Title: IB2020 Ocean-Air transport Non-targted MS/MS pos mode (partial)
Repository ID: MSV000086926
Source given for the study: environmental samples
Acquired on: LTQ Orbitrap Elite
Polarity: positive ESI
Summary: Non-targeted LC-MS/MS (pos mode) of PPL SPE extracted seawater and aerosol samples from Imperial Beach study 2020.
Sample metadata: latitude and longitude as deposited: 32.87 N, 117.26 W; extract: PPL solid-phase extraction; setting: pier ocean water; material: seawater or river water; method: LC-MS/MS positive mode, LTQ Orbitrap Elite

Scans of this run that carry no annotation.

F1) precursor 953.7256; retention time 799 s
```
(953.7227,100)
(753.5514,3)
(754.5406,1)
(599.1665,1)
(329.7200,1)
(389.3480,1)
(830.0665,1)
(141.9914,1)
(191.0785,1)
(215.2720,1)
(322.8100,1)
(516.3433,1)
(797.0408,1)
(183.9681,1)
(394.1985,1)
(71.0695,1)
(71.0732,1)
(79.0377,1)
(711.2972,1)
```

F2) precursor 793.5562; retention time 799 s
```
(793.5518,100)
(399.3064,74)
(323.0851,73)
(443.3320,66)
(279.0594,55)
(487.3582,42)
(367.1113,42)
(337.2694,14)
(479.2732,14)
(355.2805,11)
(523.3005,8)
(400.3093,7)
(435.2442,7)
(381.2934,7)
(517.3663,6)
(549.3153,6)
(444.3347,6)
(235.0319,5)
(461.2623,5)
(505.2886,5)
(531.3821,5)
(545.3954,5)
```

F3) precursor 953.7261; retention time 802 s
```
(953.7222,100)
(753.5468,4)
(754.5452,2)
(767.9167,1)
(810.2885,1)
(861.7137,1)
(640.1732,1)
(877.4598,1)
(87.9187,1)
(220.2746,1)
(445.8846,1)
(693.3314,1)
(184.1977,1)
(275.0704,1)
(408.8139,1)
(566.7720,1)
(829.8098,1)
(154.1046,1)
(478.2082,1)
(199.8350,1)
(223.2356,1)
(134.8472,1)
```

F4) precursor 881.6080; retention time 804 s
```
(323.0850,100)
(367.1113,95)
(881.6008,93)
(487.3584,79)
(443.3320,71)
(531.3845,37)
(279.0591,31)
(411.1383,28)
(399.3065,24)
(575.4089,19)
(603.2172,17)
(605.2333,12)
(455.1631,11)
(381.2973,10)
(549.3120,10)
(425.3197,9)
(505.2868,8)
(337.2685,8)
(479.2717,8)
(469.3468,7)
(270.9846,6)
(523.2959,6)
```

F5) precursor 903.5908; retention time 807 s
```
(903.5853,100)
(227.1995,33)
(255.2308,18)
(283.2617,8)
(199.1680,6)
(171.1367,2)
(133.0855,1)
(175.1960,1)
(359.2934,1)
(454.0425,1)
(801.4882,1)
(405.3601,1)
(340.4215,1)
(58.8984,1)
(852.8492,1)
(89.0587,1)
(123.8681,1)
(407.0750,1)
(423.0128,1)
(452.3517,1)
(51.0012,1)
(409.0258,1)
```

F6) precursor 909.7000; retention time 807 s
```
(909.6955,100)
(227.2012,2)
(283.2632,1)
(573.6337,1)
(152.0223,1)
(826.0029,1)
(266.9661,1)
(186.1331,1)
(410.1844,1)
(124.0679,1)
(323.3763,1)
(385.9327,1)
(159.8801,1)
(395.0025,1)
(654.6641,1)
(338.1204,1)
(711.0181,1)
(456.8096,1)
(113.9103,1)
(68.8820,1)
(131.0193,1)
(342.4159,1)
```

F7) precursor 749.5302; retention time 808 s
```
(399.3063,100)
(749.5235,93)
(443.3324,88)
(323.0854,85)
(279.0594,58)
(355.2804,36)
(479.2721,21)
(235.0335,17)
(435.2456,14)
(337.2702,14)
(487.3574,12)
(381.2955,10)
(367.1109,8)
(523.3004,8)
(505.2914,7)
(146.9814,7)
(567.3231,7)
(400.3090,5)
(461.2624,5)
(417.2363,4)
(444.3359,4)
(661.4778,4)
```

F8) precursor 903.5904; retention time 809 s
```
(903.5856,100)
(227.1997,14)
(255.2309,8)
(283.2625,3)
(199.1682,3)
(171.1372,2)
(311.2899,1)
(727.0836,1)
(854.3945,1)
(893.8975,1)
(367.3323,1)
(366.9004,1)
(651.5778,1)
(177.8467,1)
(706.6440,1)
(357.1571,1)
(533.3728,1)
(230.0421,1)
(344.9506,1)
(258.0005,1)
(120.9112,1)
(461.2270,1)
```

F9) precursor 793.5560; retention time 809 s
```
(793.5516,100)
(323.0850,76)
(399.3060,74)
(443.3319,65)
(279.0590,59)
(367.1108,47)
(487.3578,44)
(337.2697,12)
(400.3090,12)
(355.2800,11)
(479.2729,11)
(444.3367,9)
(435.2456,8)
(523.2967,8)
(381.2971,7)
(488.3626,7)
(235.0330,7)
(505.2889,7)
(461.2594,6)
(411.1403,5)
(549.3163,5)
(545.3988,4)
```

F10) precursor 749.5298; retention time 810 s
```
(399.3059,100)
(749.5230,87)
(323.0849,80)
(443.3321,78)
(279.0591,53)
(355.2799,39)
(479.2725,20)
(435.2473,15)
(235.0324,15)
(337.2696,15)
(487.3572,11)
(381.2967,8)
(523.2991,8)
(367.1112,7)
(461.2648,7)
(437.3232,6)
(505.2903,6)
(146.9813,6)
(567.3203,6)
(400.3093,5)
(417.2340,4)
(324.0875,3)
```

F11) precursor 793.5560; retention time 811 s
```
(793.5522,100)
(323.0854,76)
(399.3062,71)
(443.3323,65)
(279.0594,57)
(367.1112,43)
(487.3586,42)
(479.2716,14)
(355.2801,12)
(337.2692,11)
(523.2955,8)
(444.3367,8)
(381.2958,8)
(400.3113,8)
(435.2455,6)
(461.2623,6)
(517.3709,6)
(488.3592,6)
(235.0331,6)
(545.3970,6)
(505.2889,5)
(425.3222,5)
```

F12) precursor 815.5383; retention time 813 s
```
(815.5297,100)
(89.0594,2)
(104.1070,1)
(486.3780,1)
(211.0952,1)
(133.0862,1)
(535.2659,1)
(558.3748,1)
(124.9997,1)
(536.2669,1)
(457.2299,1)
(192.1230,1)
(623.4972,1)
(86.8622,1)
(360.8598,1)
(169.0253,1)
(85.1007,1)
(110.8820,1)
(170.9467,1)
(168.8568,1)
```

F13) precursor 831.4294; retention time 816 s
```
(555.2184,100)
(603.2172,47)
(270.9860,19)
(329.0266,12)
(507.8742,11)
(556.2194,11)
(273.1793,11)
(665.1276,8)
(242.7859,8)
(391.0770,7)
(178.1903,7)
(713.8673,7)
(284.0631,7)
(818.2009,7)
(682.3135,7)
(481.8081,7)
(58.9941,7)
(474.6951,7)
(72.9986,7)
(331.2256,6)
(177.0082,6)
(96.1093,6)
```

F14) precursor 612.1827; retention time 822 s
```
(357.0665,100)
(355.0684,62)
(239.0940,56)
(356.0687,38)
(299.0607,37)
(91.0568,35)
(301.0584,29)
(167.0546,28)
(241.0909,27)
(375.0763,22)
(285.0075,18)
(420.9903,18)
(240.0950,17)
(300.0605,17)
(287.0088,14)
(303.0185,13)
(114.0730,12)
(305.0163,10)
(268.9772,10)
(417.0335,9)
(149.0444,9)
(221.0832,8)
```

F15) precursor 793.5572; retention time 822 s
```
(793.5534,100)
(323.0852,99)
(399.3064,98)
(443.3325,82)
(279.0593,79)
(487.3582,56)
(367.1114,55)
(337.2700,19)
(355.2800,14)
(479.2731,13)
(381.2982,12)
(400.3103,12)
(523.2979,10)
(435.2459,10)
(235.0326,9)
(444.3367,8)
(505.2876,8)
(461.2611,7)
(545.4008,7)
(517.3677,7)
(425.3219,6)
(411.1356,6)
```

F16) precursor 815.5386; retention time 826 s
```
(815.5306,100)
(617.4664,2)
(486.3743,2)
(192.1220,1)
(457.2265,1)
(104.1063,1)
(786.5312,1)
(742.6366,1)
(719.7249,1)
(453.0710,1)
(603.1759,1)
(147.9835,1)
(393.1086,1)
(124.9993,1)
(97.9129,1)
(407.9301,1)
(103.9545,1)
(183.0421,1)
(112.8542,1)
(282.1354,1)
(454.0781,1)
(298.3279,1)
```

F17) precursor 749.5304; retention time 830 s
```
(749.5268,100)
(399.3067,91)
(323.0854,74)
(443.3326,72)
(279.0591,50)
(355.2803,37)
(235.0334,17)
(479.2715,16)
(435.2483,15)
(487.3563,13)
(337.2707,12)
(367.1108,9)
(381.2952,8)
(505.2860,7)
(523.2963,5)
(461.2601,5)
(567.3221,4)
(417.2346,4)
(146.9814,4)
(691.0697,2)
(104.0492,2)
(473.3405,2)
```

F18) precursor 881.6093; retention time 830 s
```
(323.0852,100)
(367.1111,91)
(487.3581,75)
(881.6025,72)
(443.3322,66)
(531.3852,37)
(279.0593,30)
(411.1365,28)
(399.3065,21)
(575.4103,16)
(455.1620,12)
(425.3224,11)
(469.3478,8)
(337.2692,8)
(549.3140,7)
(505.2899,7)
(381.2944,7)
(479.2719,7)
(603.2140,7)
(605.2299,5)
(523.2977,5)
(593.3385,4)
```

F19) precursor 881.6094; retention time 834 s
```
(323.0854,100)
(367.1113,92)
(487.3585,84)
(881.6026,78)
(443.3326,69)
(531.3848,42)
(411.1374,32)
(279.0588,32)
(399.3064,24)
(575.4110,19)
(425.3214,12)
(455.1646,11)
(381.2966,11)
(549.3115,11)
(505.2893,9)
(523.2978,8)
(479.2736,8)
(469.3471,7)
(337.2702,7)
(567.3215,6)
(593.3325,5)
(603.2138,5)
```

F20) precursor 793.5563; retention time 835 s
```
(793.5540,100)
(399.3062,74)
(323.0851,60)
(443.3323,59)
(279.0591,57)
(487.3584,40)
(367.1110,40)
(337.2699,13)
(479.2725,13)
(523.2950,10)
(355.2808,9)
(381.2959,8)
(435.2471,7)
(235.0336,6)
(517.3646,6)
(505.2832,6)
(400.3109,5)
(549.3178,5)
(411.1381,4)
(545.4014,4)
(425.3228,4)
(461.2610,4)
```

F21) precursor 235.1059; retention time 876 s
```
(235.1062,100)
(151.0382,48)
(111.0530,16)
(179.1057,6)
(217.1208,5)
(175.1102,4)
(175.0746,4)
(193.1216,3)
(207.0537,3)
(189.1273,3)
(207.1014,2)
(189.0912,2)
(217.0855,2)
(161.0958,2)
(193.0865,2)
(175.1475,2)
(133.1010,2)
(217.1585,2)
(217.1948,2)
(131.9743,2)
(179.0695,1)
(167.8312,1)
```

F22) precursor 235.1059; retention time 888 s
```
(235.1055,100)
(151.0383,46)
(111.0530,19)
(217.1211,5)
(179.1057,5)
(175.1112,4)
(189.1260,4)
(175.0745,3)
(217.0852,3)
(189.0913,3)
(175.1481,3)
(151.0754,2)
(207.0544,2)
(147.0792,2)
(207.1009,2)
(161.0952,2)
(217.1579,2)
(211.9283,2)
(147.1164,2)
(161.0594,2)
(193.0854,2)
(165.0909,2)
```

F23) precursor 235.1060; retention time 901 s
```
(235.1045,100)
(151.0382,47)
(111.0530,16)
(179.1054,5)
(189.1265,4)
(217.1209,4)
(175.1111,3)
(175.0746,3)
(189.0903,3)
(217.0851,3)
(207.1003,2)
(193.1204,2)
(151.0746,2)
(161.0954,2)
(147.0792,2)
(193.0847,2)
(161.0586,1)
(147.1165,1)
(161.1317,1)
(203.0699,1)
(175.1471,1)
(217.1581,1)
```

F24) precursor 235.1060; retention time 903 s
```
(235.1046,100)
(151.0383,50)
(111.0531,18)
(179.1062,5)
(217.1212,5)
(175.1117,4)
(189.1257,4)
(175.0742,4)
(217.0836,3)
(189.0899,3)
(203.0692,2)
(151.0747,2)
(193.1211,2)
(217.1583,2)
(193.0847,2)
(207.1376,2)
(207.1005,2)
(147.0800,2)
(161.0596,2)
(175.1476,2)
(207.0628,1)
(147.1162,1)
```

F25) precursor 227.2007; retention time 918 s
```
(227.1986,100)
(100.1112,12)
(209.1638,10)
(199.1095,2)
(171.1134,1)
(169.2138,1)
(152.1455,1)
(125.8774,1)
(110.9452,1)
(97.0998,1)
```
